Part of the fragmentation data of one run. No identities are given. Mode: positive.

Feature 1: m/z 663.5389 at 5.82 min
• 336.2503  1000
• 350.2673  990
• 351.2683  348
• 337.2530  207
• 338.2606  52
• 352.2640  34
• 221.1474  30
• 347.2281  26
• 350.3351  25
• 352.2252  25
• 318.2425  23
• 349.2543  22
• 262.9754  21
• 348.2411  20
• 220.7899  20
• 156.1208  19
• 336.0128  18
• 214.9762  17

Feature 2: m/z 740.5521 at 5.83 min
• 350.2657  1000
• 351.2679  296
• 413.2775  229
• 332.2579  125
• 413.2521  110
• 428.1909  84
• 45.9843  75
• 226.9403  74
• 355.3544  69
• 408.2773  69
• 415.2517  68
• 263.1580  66
• 197.8692  65
• 206.1112  65
• 313.0193  65
• 353.2678  63
• 412.8219  63
• 629.3490  63

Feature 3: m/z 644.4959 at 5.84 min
• 336.2506  1000
• 350.2667  974
• 351.2678  636
• 318.2386  199
• 352.2996  125
• 317.2039  109
• 53.9244  103
• 122.1011  103
• 352.2617  103
• 298.1852  99
• 321.2487  93
• 310.2718  91
• 340.7485  91
• 545.3101  91
• 269.1041  87
• 291.1952  87
• 316.2458  87
• 320.1688  87

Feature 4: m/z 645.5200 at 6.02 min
• 336.2524  1000
• 350.2666  869
• 337.2490  166
• 351.2675  155
• 318.2371  129
• 319.2346  110
• 317.2079  107
• 320.2834  101
• 262.8824  98
• 265.1784  82
• 268.9806  82
• 166.0623  80
• 352.2707  80
• 334.2261  77
• 333.2377  76
• 457.7476  74
• 350.9941  73
• 316.2217  71

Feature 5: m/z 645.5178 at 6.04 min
• 350.2640  1000
• 336.2520  963
• 351.2704  253
• 333.2018  196
• 318.2440  187
• 337.2538  173
• 318.2194  105
• 301.1553  82
• 349.8277  82
• 463.2266  80
• 332.2753  79
• 450.8921  77
• 317.1745  76
• 351.8257  76
• 362.9471  76
• 321.1743  74
• 351.3518  73
• 317.2393  70

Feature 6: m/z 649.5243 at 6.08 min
• 336.2532  1000
• 337.2567  275
• 350.2677  256
• 351.2682  232
• 181.1290  80
• 334.2361  76
• 377.1512  72
• 336.3848  68
• 335.2141  66
• 339.1463  63
• 290.2632  62
• 335.2432  62
• 264.1429  60
• 333.1766  57
• 221.1486  56
• 352.2701  56
• 283.8867  55
• 293.1559  53

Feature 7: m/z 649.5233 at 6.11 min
• 336.2516  1000
• 350.2688  334
• 337.2527  194
• 351.2688  138
• 319.2523  69
• 335.2082  60
• 338.2541  58
• 380.1248  53
• 318.2424  52
• 332.2552  51
• 150.0272  50
• 122.0640  48
• 241.2030  48
• 222.7524  43
• 586.2129  43
• 226.0827  42
• 333.2379  41
• 447.1983  41

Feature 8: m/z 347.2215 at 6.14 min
• 233.1513  1000
• 345.2292  796
• 185.1384  667
• 133.9818  613
• 135.1106  570
• 176.1196  548
• 184.1216  548
• 161.1312  516
• 330.2849  516
• 221.1565  495
• 132.0605  473
• 182.0722  473
• 260.9748  462
• 266.2709  462
• 327.2259  462
• 146.1035  452
• 254.0858  419
• 277.2125  419

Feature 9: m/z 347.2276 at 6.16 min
• 233.1493  1000
• 52.0742  415
• 109.0628  388
• 205.1265  354
• 121.0981  320
• 142.1233  306
• 161.1035  306
• 178.0558  299
• 316.7414  299
• 311.1979  292
• 215.1455  279
• 226.0821  279
• 292.2602  272
• 332.2533  265
• 344.2621  259
• 173.0640  252
• 217.1615  245
• 332.1189  245

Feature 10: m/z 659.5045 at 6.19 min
• 350.2664  1000
• 336.2517  642
• 351.2698  230
• 335.1241  120
• 334.2437  112
• 347.2201  92
• 335.2486  78
• 305.8699  70
• 337.2491  62
• 383.1831  62
• 332.2220  60
• 366.2274  59
• 297.3708  57
• 466.8518  55
• 333.2038  53
• 349.9831  53
• 348.1648  52
• 213.0165  51

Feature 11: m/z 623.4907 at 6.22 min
• 350.2658  1000
• 351.2698  331
• 336.2521  120
• 313.2081  104
• 315.1952  93
• 189.1870  81
• 233.1514  77
• 337.2573  77
• 296.1980  73
• 317.2126  72
• 570.3000  69
• 351.1458  68
• 307.1942  67
• 243.9391  64
• 263.1624  62
• 348.9415  62
• 351.1078  58
• 312.1857  55

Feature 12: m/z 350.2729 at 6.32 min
• 233.1513  1000
• 184.0221  396
• 56.0660  388
• 101.9479  374
• 293.2165  345
• 334.2265  345
• 253.0850  338
• 315.1873  338
• 301.2245  331
• 148.0735  324
• 187.1209  324
• 140.0622  317
• 238.9332  317
• 332.2392  317
• 214.9182  302
• 312.2456  302
• 348.2899  302
• 105.0334  295

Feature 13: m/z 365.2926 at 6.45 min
• 363.2148  1000
• 135.0368  104
• 247.9064  104
• 171.1166  93
• 299.0246  91
• 341.2596  91
• 330.7388  88
• 217.1276  84
• 304.2230  82
• 158.9655  81
• 143.8608  77
• 346.7226  75
• 180.0800  74
• 309.1617  74
• 297.1965  72
• 226.9498  70
• 298.8904  70
• 107.9621  68

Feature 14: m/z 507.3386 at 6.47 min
• 288.9216  1000
• 218.0886  886
• 276.1626  786
• 442.2280  743
• 215.0930  729
• 504.4011  729
• 201.0623  686
• 235.1182  671
• 458.2535  657
• 155.0718  643
• 171.0618  628
• 281.1959  628
• 443.0864  628
• 239.1913  614
• 154.9939  571
• 228.0855  571
• 296.1815  571
• 324.2055  571

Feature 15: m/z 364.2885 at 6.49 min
• 362.2368  1000
• 361.2335  767
• 168.0658  631
• 265.1259  631
• 158.9610  592
• 173.1269  553
• 338.9469  544
• 291.1917  514
• 248.1537  495
• 260.1429  466
• 284.8251  447
• 235.1425  427
• 298.1989  427
• 225.0269  417
• 157.0996  398
• 222.1403  389
• 233.2876  389
• 261.1164  389

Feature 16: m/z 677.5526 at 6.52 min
• 364.2827  1000
• 336.2509  444
• 337.2517  245
• 365.2850  192
• 366.2874  182
• 334.2299  109
• 243.9521  106
• 170.9942  98
• 258.9665  85
• 207.7604  83
• 339.2625  76
• 229.0392  75
• 267.1360  73
• 403.2863  73
• 470.1916  73
• 230.9985  70
• 347.2220  70
• 497.0933  68

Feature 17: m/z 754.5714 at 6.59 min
• 364.2800  1000
• 365.2852  456
• 413.2657  122
• 373.6828  94
• 365.2022  87
• 418.2538  83
• 492.8817  82
• 176.1118  77
• 258.9117  77
• 284.8822  76
• 410.2242  76
• 441.2030  74
• 249.1800  73
• 449.2363  70
• 288.9308  68
• 369.1110  68
• 331.2308  65
• 413.2217  65

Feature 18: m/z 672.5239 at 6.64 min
• 364.2803  1000
• 365.2908  233
• 336.2500  183
• 248.9885  81
• 362.0032  79
• 298.1302  76
• 171.0852  75
• 140.0996  73
• 72.9547  72
• 164.0421  69
• 196.1038  67
• 384.1466  67
• 275.3396  64
• 366.2033  64
• 612.0842  64
• 331.1115  63
• 334.0004  63
• 284.0197  61

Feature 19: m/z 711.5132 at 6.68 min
• 364.2827  1000
• 365.2831  495
• 366.2918  180
• 367.2864  144
• 370.2103  144
• 258.2845  83
• 368.1368  79
• 295.3362  71
• 375.2514  70
• 260.1109  67
• 364.9705  67
• 338.2916  65
• 137.1449  64
• 324.2970  64
• 632.4285  64
• 709.5561  64
• 251.1854  62
• 367.2057  62

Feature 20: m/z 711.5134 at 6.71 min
• 364.2826  1000
• 365.2844  301
• 366.2892  193
• 370.2092  126
• 429.2412  79
• 243.1793  75
• 229.2269  69
• 205.0361  65
• 346.2799  64
• 367.2899  64
• 241.1229  63
• 240.9406  62
• 297.1218  61
• 336.2481  60
• 178.2105  59
• 175.1972  57
• 364.2268  56
• 194.1418  54

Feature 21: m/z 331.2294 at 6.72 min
• 331.2260  1000
• 276.2256  131
• 149.9346  83
• 329.1921  83
• 298.1447  79
• 157.1025  76
• 125.1017  75
• 195.1751  75
• 111.1242  73
• 151.0773  73
• 172.0658  73
• 115.1077  72
• 213.1410  70
• 279.2411  70
• 150.9843  67
• 248.8541  67
• 179.0749  65
• 283.1645  65

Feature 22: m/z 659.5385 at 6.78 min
• 364.2831  1000
• 365.2820  213
• 315.2311  182
• 318.2363  142
• 366.3044  82
• 315.1640  76
• 338.2477  74
• 347.2267  73
• 270.3136  67
• 263.1273  65
• 107.9703  62
• 291.1893  62
• 402.2717  59
• 576.0330  59
• 367.3025  55
• 437.1827  55
• 297.7628  54
• 333.7460  52

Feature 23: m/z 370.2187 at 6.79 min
• 367.2326  1000
• 271.3125  953
• 161.0229  921
• 333.2773  857
• 282.1147  842
• 270.1435  794
• 352.7408  762
• 199.9661  698
• 221.1628  698
• 239.1208  667
• 367.2805  667
• 146.1615  651
• 231.0983  651
• 291.1173  619
• 330.2070  619
• 171.1195  587
• 311.0262  587
• 313.1005  587

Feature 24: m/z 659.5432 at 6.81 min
• 364.2818  1000
• 365.2850  225
• 318.2370  145
• 336.2475  136
• 345.2418  109
• 220.9350  71
• 314.2708  70
• 210.0876  61
• 320.1619  57
• 352.1355  57
• 421.1984  57
• 332.0648  53
• 547.6274  52
• 271.1650  51
• 337.2545  51
• 495.2579  51
• 319.2365  50
• 317.2049  48

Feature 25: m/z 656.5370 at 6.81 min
• 364.2804  1000
• 365.2866  327
• 318.2446  240
• 315.2245  228
• 319.2474  175
• 361.0915  110
• 485.5619  106
• 344.2219  103
• 380.2211  103
• 316.2226  97
• 313.1745  93
• 263.1176  89
• 313.2696  89
• 318.9417  89
• 329.2493  89
• 476.8914  89
• 399.8644  87
• 244.0857  86

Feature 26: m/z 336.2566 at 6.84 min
• 334.2365  1000
• 151.0965  132
• 273.0066  121
• 307.0376  112
• 100.1154  110
• 103.0520  107
• 181.1230  98
• 163.0749  96
• 136.1213  94
• 141.0648  94
• 271.1600  92
• 294.7551  92
• 225.0719  87
• 133.1791  85
• 206.9092  83
• 286.1300  83
• 334.1387  83
• 111.0128  81

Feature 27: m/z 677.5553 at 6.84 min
• 364.2816  1000
• 336.2496  285
• 365.2844  261
• 337.2576  169
• 334.2335  99
• 370.2122  61
• 366.2842  55
• 346.2716  36
• 332.2473  28
• 507.3601  26
• 291.1987  26
• 583.2488  26
• 271.1682  25
• 332.2196  23
• 165.0889  22
• 257.0099  22
• 268.0441  22
• 363.2426  22

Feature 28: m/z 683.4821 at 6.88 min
• 336.2493  1000
• 370.2097  606
• 332.2157  425
• 333.2234  396
• 337.2509  315
• 372.2027  238
• 335.2386  196
• 365.2852  192
• 364.2799  171
• 371.2100  154
• 107.9640  135
• 200.1656  123
• 341.2647  113
• 334.2259  112
• 306.9012  108
• 335.3439  108
• 221.9474  106
• 366.2917  104

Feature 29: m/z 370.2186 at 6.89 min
• 221.1510  1000
• 222.1524  358
• 332.2224  311
• 334.2307  302
• 170.1024  255
• 315.6689  251
• 262.9849  230
• 141.0363  226
• 165.1208  226
• 322.1516  226
• 246.8855  221
• 341.3804  217
• 261.1356  213
• 274.1452  213
• 340.2157  213
• 320.1472  208
• 208.0901  204
• 247.0701  204

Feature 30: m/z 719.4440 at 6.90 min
• 370.2109  1000
• 372.2088  377
• 371.2153  276
• 373.2112  112
• 221.1501  47
• 364.2915  45
• 365.2842  31
• 376.2795  30
• 334.2305  28
• 308.9513  24
• 297.1189  24
• 332.2150  20
• 378.1881  20
• 366.2601  19
• 372.1515  19
• 336.2480  18
• 352.2069  18
• 380.2475  17

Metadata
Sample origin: Cyanobacteria
Mass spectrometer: maXis
Method: maXis instrument
Data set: Cyanobacterial collection Plate31
Accession: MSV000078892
